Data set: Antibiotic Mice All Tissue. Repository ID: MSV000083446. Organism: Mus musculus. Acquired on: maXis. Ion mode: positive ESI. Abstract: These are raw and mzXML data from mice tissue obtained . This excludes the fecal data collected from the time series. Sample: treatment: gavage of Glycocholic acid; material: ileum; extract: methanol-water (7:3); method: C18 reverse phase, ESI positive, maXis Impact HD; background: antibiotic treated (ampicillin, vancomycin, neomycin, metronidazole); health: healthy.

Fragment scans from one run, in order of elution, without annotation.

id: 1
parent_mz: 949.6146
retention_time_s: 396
ms2:
  - [184.071, 1000]
  - [496.335, 901]
  - [497.338, 187]
  - [518.315, 76]
  - [185.075, 50]
  - [186.075, 40]
  - [454.285, 38]
  - [498.346, 23]
  - [478.331, 23]
  - [129.105, 22]

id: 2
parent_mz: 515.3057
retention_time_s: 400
ms2:
  - [459.241, 1000]
  - [104.106, 673]
  - [313.268, 102]
  - [146.979, 78]
  - [460.246, 73]
  - [478.321, 72]
  - [462.255, 27]
  - [479.322, 26]
  - [86.095, 25]
  - [478.263, 21]

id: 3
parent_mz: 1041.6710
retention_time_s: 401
ms2:
  - [496.333, 1000]
  - [546.349, 935]
  - [1041.675, 447]
  - [497.335, 285]
  - [547.353, 269]
  - [184.071, 130]
  - [104.106, 109]
  - [498.342, 70]
  - [548.351, 53]
  - [518.317, 35]

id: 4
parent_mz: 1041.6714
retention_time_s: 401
ms2:
  - [496.331, 1000]
  - [546.346, 956]
  - [1041.669, 489]
  - [547.350, 291]
  - [497.334, 251]
  - [104.106, 178]
  - [184.070, 110]
  - [548.352, 56]
  - [498.333, 50]
  - [478.327, 36]

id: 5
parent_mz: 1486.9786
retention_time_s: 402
ms2:
  - [991.656, 1000]
  - [992.666, 515]
  - [1486.991, 336]
  - [496.334, 186]
  - [993.672, 151]
  - [497.336, 104]
  - [991.534, 44]
  - [992.498, 42]
  - [994.671, 29]

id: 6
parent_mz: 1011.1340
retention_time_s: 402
ms2:
  - [518.313, 1000]
  - [496.330, 687]
  - [104.106, 277]
  - [519.314, 264]
  - [497.337, 208]
  - [1011.141, 59]
  - [520.311, 48]
  - [510.339, 45]
  - [498.331, 43]
  - [599.439, 29]

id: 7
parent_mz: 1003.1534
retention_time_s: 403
ms2:
  - [496.332, 1000]
  - [518.317, 770]
  - [519.317, 360]
  - [497.337, 323]
  - [991.657, 275]
  - [498.343, 175]
  - [518.264, 161]
  - [992.665, 137]
  - [522.344, 122]
  - [993.659, 92]

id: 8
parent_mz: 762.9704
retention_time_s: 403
ms2:
  - [104.106, 1000]
  - [518.312, 699]
  - [496.330, 272]
  - [519.320, 111]
  - [184.068, 99]
  - [497.341, 98]
  - [760.572, 86]
  - [520.321, 58]
  - [116.072, 58]
  - [459.195, 56]

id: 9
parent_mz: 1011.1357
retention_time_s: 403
ms2:
  - [496.333, 1000]
  - [518.313, 745]
  - [519.319, 226]
  - [497.340, 160]
  - [104.107, 96]
  - [498.347, 63]
  - [480.313, 55]
  - [496.270, 54]
  - [459.182, 36]
  - [520.317, 36]

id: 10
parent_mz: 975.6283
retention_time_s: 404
ms2:
  - [496.334, 1000]
  - [497.335, 273]
  - [184.072, 125]
  - [104.106, 90]
  - [478.325, 49]
  - [498.339, 37]
  - [216.061, 20]

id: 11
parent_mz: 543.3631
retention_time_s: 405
ms2:
  - [184.071, 1000]
  - [104.107, 326]
  - [146.980, 301]
  - [339.284, 299]
  - [485.264, 112]
  - [86.098, 96]
  - [257.221, 80]
  - [543.363, 65]
  - [215.177, 62]
  - [124.996, 58]

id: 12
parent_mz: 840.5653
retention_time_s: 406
ms2:
  - [544.332, 1000]
  - [485.262, 342]
  - [545.332, 275]
  - [146.982, 154]
  - [486.262, 94]
  - [542.307, 72]
  - [184.070, 55]
  - [546.340, 53]
  - [104.108, 48]
  - [518.317, 42]

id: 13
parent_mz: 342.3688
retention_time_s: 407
ms2:
  - [342.368, 1000]
  - [186.223, 268]
  - [202.212, 239]
  - [184.201, 152]
  - [195.079, 114]
  - [205.058, 97]
  - [233.057, 74]
  - [165.073, 65]
  - [91.052, 63]
  - [203.212, 53]

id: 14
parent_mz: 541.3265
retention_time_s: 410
ms2:
  - [485.257, 1000]
  - [104.107, 718]
  - [339.284, 90]
  - [146.978, 72]
  - [504.337, 55]
  - [486.254, 54]
  - [184.070, 41]
  - [475.210, 27]
  - [240.097, 24]

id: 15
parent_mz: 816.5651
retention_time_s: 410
ms2:
  - [544.329, 1000]
  - [104.106, 500]
  - [485.255, 368]
  - [545.338, 193]
  - [486.260, 104]
  - [546.334, 59]
  - [522.350, 38]
  - [184.072, 36]
  - [105.108, 26]
  - [284.183, 23]

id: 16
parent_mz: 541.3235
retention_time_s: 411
ms2:
  - [485.257, 1000]
  - [104.106, 536]
  - [504.338, 65]
  - [146.980, 64]
  - [339.286, 60]
  - [486.254, 54]
  - [86.096, 54]
  - [105.107, 25]
  - [541.331, 25]
  - [485.172, 24]

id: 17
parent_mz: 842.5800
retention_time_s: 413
ms2:
  - [544.333, 1000]
  - [104.106, 358]
  - [485.261, 286]
  - [545.336, 283]
  - [486.263, 84]
  - [522.352, 76]
  - [546.347, 52]
  - [523.354, 28]
  - [184.072, 26]
  - [518.312, 26]

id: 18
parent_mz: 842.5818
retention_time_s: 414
ms2:
  - [544.335, 1000]
  - [104.108, 383]
  - [545.333, 339]
  - [485.262, 338]
  - [184.071, 137]
  - [105.110, 112]
  - [542.314, 103]
  - [486.270, 91]
  - [522.356, 85]
  - [544.268, 71]

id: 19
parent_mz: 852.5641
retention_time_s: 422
ms2:
  - [532.335, 1000]
  - [104.106, 695]
  - [473.261, 350]
  - [533.338, 269]
  - [474.266, 104]
  - [534.344, 74]
  - [86.098, 58]
  - [510.344, 53]
  - [280.236, 49]
  - [105.109, 47]

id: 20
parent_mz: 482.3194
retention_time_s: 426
ms2:
  - [341.302, 1000]
  - [342.309, 221]
  - [95.084, 120]
  - [109.102, 105]
  - [310.308, 89]
  - [343.304, 77]
  - [184.068, 59]
  - [267.270, 48]
  - [285.279, 41]
  - [97.103, 40]

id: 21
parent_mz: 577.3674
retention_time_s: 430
ms2:
  - [137.059, 1000]
  - [177.089, 611]
  - [203.072, 214]
  - [191.106, 179]
  - [161.056, 165]
  - [184.073, 141]
  - [277.070, 109]
  - [233.081, 104]
  - [165.092, 91]
  - [202.060, 77]

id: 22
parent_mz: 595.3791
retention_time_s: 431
ms2:
  - [313.154, 1000]
  - [184.077, 126]
  - [319.218, 102]
  - [137.061, 92]
  - [253.267, 78]
  - [136.070, 70]
  - [385.354, 66]
  - [129.104, 61]
  - [225.097, 61]
  - [289.213, 60]

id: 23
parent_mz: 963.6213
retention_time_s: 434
ms2:
  - [482.324, 1000]
  - [341.304, 343]
  - [483.329, 198]
  - [464.315, 186]
  - [342.307, 80]
  - [421.272, 67]
  - [484.329, 54]
  - [465.317, 39]
  - [310.310, 30]
  - [216.065, 26]

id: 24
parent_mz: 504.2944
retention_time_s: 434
ms2:
  - [461.262, 1000]
  - [341.308, 809]
  - [195.002, 477]
  - [462.267, 361]
  - [443.248, 188]
  - [176.995, 97]
  - [342.309, 95]
  - [145.997, 84]
  - [120.968, 80]
  - [137.096, 74]

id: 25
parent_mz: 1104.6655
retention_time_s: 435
ms2:
  - [482.320, 1000]
  - [483.325, 208]
  - [341.297, 158]
  - [464.307, 134]
  - [546.358, 108]
  - [484.322, 103]
  - [184.060, 89]
  - [465.306, 75]
  - [342.310, 73]
  - [505.324, 59]

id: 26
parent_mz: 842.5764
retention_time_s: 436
ms2:
  - [546.345, 1000]
  - [487.273, 353]
  - [547.349, 343]
  - [146.980, 92]
  - [488.278, 80]
  - [548.349, 47]
  - [489.266, 36]
  - [546.258, 33]
  - [184.057, 25]
  - [341.311, 23]

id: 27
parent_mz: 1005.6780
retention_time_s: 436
ms2:
  - [184.071, 1000]
  - [524.359, 494]
  - [525.374, 237]
  - [546.350, 126]
  - [524.291, 57]
  - [547.345, 55]
  - [185.070, 49]
  - [548.362, 44]
  - [939.849, 43]
  - [526.367, 42]

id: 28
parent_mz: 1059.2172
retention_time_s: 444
ms2:
  - [524.361, 1000]
  - [525.371, 462]
  - [1047.715, 443]
  - [1048.738, 410]
  - [546.347, 409]
  - [1049.733, 134]
  - [547.360, 63]
  - [1051.732, 60]
  - [628.458, 52]
  - [487.273, 52]

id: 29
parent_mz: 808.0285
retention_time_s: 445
ms2:
  - [546.346, 1000]
  - [184.071, 691]
  - [104.108, 369]
  - [547.350, 292]
  - [524.367, 119]
  - [487.275, 101]
  - [546.255, 58]
  - [805.551, 56]
  - [548.335, 55]
  - [538.385, 48]

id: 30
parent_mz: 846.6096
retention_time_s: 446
ms2:
  - [546.348, 1000]
  - [104.107, 334]
  - [547.351, 284]
  - [487.274, 262]
  - [488.289, 81]
  - [548.362, 65]
  - [86.098, 45]
  - [184.075, 33]
  - [105.110, 26]
  - [524.365, 25]

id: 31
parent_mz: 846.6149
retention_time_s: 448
ms2:
  - [546.347, 1000]
  - [487.272, 590]
  - [547.348, 258]
  - [104.107, 220]
  - [548.349, 65]
  - [319.120, 59]
  - [487.130, 55]
  - [488.275, 55]
  - [161.092, 50]
  - [183.112, 49]

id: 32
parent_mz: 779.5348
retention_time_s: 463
ms2:
  - [184.071, 1000]
  - [401.263, 851]
  - [402.268, 213]
  - [425.264, 111]
  - [426.265, 36]
  - [185.071, 30]

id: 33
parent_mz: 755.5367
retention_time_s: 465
ms2:
  - [401.263, 1000]
  - [402.264, 245]
  - [377.263, 122]
  - [184.071, 97]
  - [378.264, 30]
  - [403.263, 25]

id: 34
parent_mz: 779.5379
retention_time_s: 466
ms2:
  - [401.262, 1000]
  - [402.265, 256]
  - [184.071, 130]
  - [403.267, 35]

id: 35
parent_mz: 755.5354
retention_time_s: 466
ms2:
  - [401.264, 1000]
  - [184.071, 775]
  - [402.265, 323]
  - [203.179, 185]
  - [269.225, 138]
  - [259.243, 130]
  - [287.236, 130]
  - [379.279, 109]
  - [189.123, 106]
  - [403.274, 100]

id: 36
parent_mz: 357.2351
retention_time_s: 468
ms2:
  - [95.085, 1000]
  - [109.101, 594]
  - [263.232, 499]
  - [121.101, 450]
  - [161.131, 402]
  - [147.116, 357]
  - [93.070, 315]
  - [133.100, 304]
  - [245.220, 297]
  - [107.086, 295]

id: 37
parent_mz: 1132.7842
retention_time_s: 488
ms2:
  - [804.549, 1000]
  - [805.555, 397]
  - [808.582, 122]
  - [745.481, 92]
  - [806.543, 83]
  - [807.566, 36]
  - [746.484, 36]
  - [802.538, 33]
  - [804.420, 31]
  - [809.588, 23]

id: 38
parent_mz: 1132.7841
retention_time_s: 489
ms2:
  - [804.547, 1000]
  - [805.551, 505]
  - [806.562, 159]
  - [808.566, 107]
  - [745.478, 76]
  - [746.492, 52]
  - [809.556, 40]
  - [805.476, 39]
  - [803.509, 32]
  - [804.388, 31]

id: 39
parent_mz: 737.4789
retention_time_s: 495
ms2:
  - [184.072, 1000]
  - [737.479, 658]
  - [379.277, 192]
  - [640.428, 73]
  - [185.072, 67]
  - [380.280, 58]
  - [693.454, 33]
  - [641.440, 32]
  - [619.318, 27]
  - [349.210, 25]

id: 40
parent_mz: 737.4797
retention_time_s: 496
ms2:
  - [184.071, 1000]
  - [737.478, 500]
  - [185.073, 133]
  - [640.430, 43]
  - [125.000, 32]
  - [126.018, 31]
  - [385.265, 27]
  - [428.250, 26]
  - [394.242, 25]
  - [379.285, 24]

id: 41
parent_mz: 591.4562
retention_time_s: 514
ms2:
  - [591.458, 1000]
  - [293.207, 287]
  - [321.236, 273]
  - [292.915, 42]
  - [118.091, 40]

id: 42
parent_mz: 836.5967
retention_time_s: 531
ms2:
  - [184.074, 1000]
  - [651.526, 128]
  - [146.987, 105]
  - [649.505, 74]
  - [834.562, 74]
  - [652.555, 72]
  - [693.539, 58]
  - [111.077, 57]
  - [205.093, 57]
  - [511.298, 57]

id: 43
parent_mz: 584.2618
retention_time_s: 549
ms2:
  - [299.137, 1000]
  - [286.130, 261]
  - [300.139, 228]
  - [269.103, 73]
  - [271.108, 51]
  - [190.091, 49]
  - [175.152, 49]
  - [258.101, 49]
  - [211.084, 44]
  - [257.132, 37]

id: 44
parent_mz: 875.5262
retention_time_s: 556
ms2:
  - [283.998, 1000]
  - [268.005, 179]
  - [575.504, 118]
  - [522.225, 112]
  - [284.996, 107]
  - [322.034, 104]
  - [576.501, 103]
  - [101.061, 96]
  - [305.980, 87]
  - [322.018, 78]

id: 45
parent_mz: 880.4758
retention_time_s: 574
ms2:
  - [305.982, 1000]
  - [283.999, 317]
  - [306.980, 272]
  - [269.007, 175]
  - [305.912, 134]
  - [284.999, 124]
  - [184.074, 121]
  - [303.985, 114]
  - [322.021, 89]
  - [285.997, 86]

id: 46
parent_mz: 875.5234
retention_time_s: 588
ms2:
  - [283.997, 1000]
  - [268.004, 320]
  - [284.996, 216]
  - [575.500, 185]
  - [305.979, 176]
  - [281.980, 155]
  - [266.009, 151]
  - [269.005, 139]
  - [184.070, 136]
  - [576.503, 136]

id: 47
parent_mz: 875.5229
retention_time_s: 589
ms2:
  - [283.997, 1000]
  - [268.001, 333]
  - [575.504, 295]
  - [305.978, 178]
  - [184.070, 136]
  - [281.985, 131]
  - [284.998, 128]
  - [269.004, 123]
  - [104.110, 117]
  - [322.018, 114]

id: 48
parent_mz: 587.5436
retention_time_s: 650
ms2:
  - [264.268, 1000]
  - [265.269, 137]
  - [282.261, 115]
  - [252.270, 76]
  - [266.286, 68]
  - [203.175, 64]
  - [119.083, 54]
  - [113.003, 53]
  - [236.234, 53]
  - [117.958, 49]

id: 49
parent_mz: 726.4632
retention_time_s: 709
ms2:
  - [685.427, 1000]
  - [686.438, 353]
  - [687.431, 136]
  - [685.282, 39]
  - [454.977, 34]
  - [219.939, 24]
  - [260.951, 23]
  - [703.438, 23]
  - [134.996, 22]
  - [120.005, 21]

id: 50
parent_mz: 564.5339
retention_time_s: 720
ms2:
  - [264.267, 1000]
  - [252.268, 312]
  - [265.272, 248]
  - [282.274, 154]
  - [265.237, 50]
  - [100.079, 47]
  - [226.952, 46]
  - [412.880, 43]
  - [229.048, 37]
  - [158.964, 33]
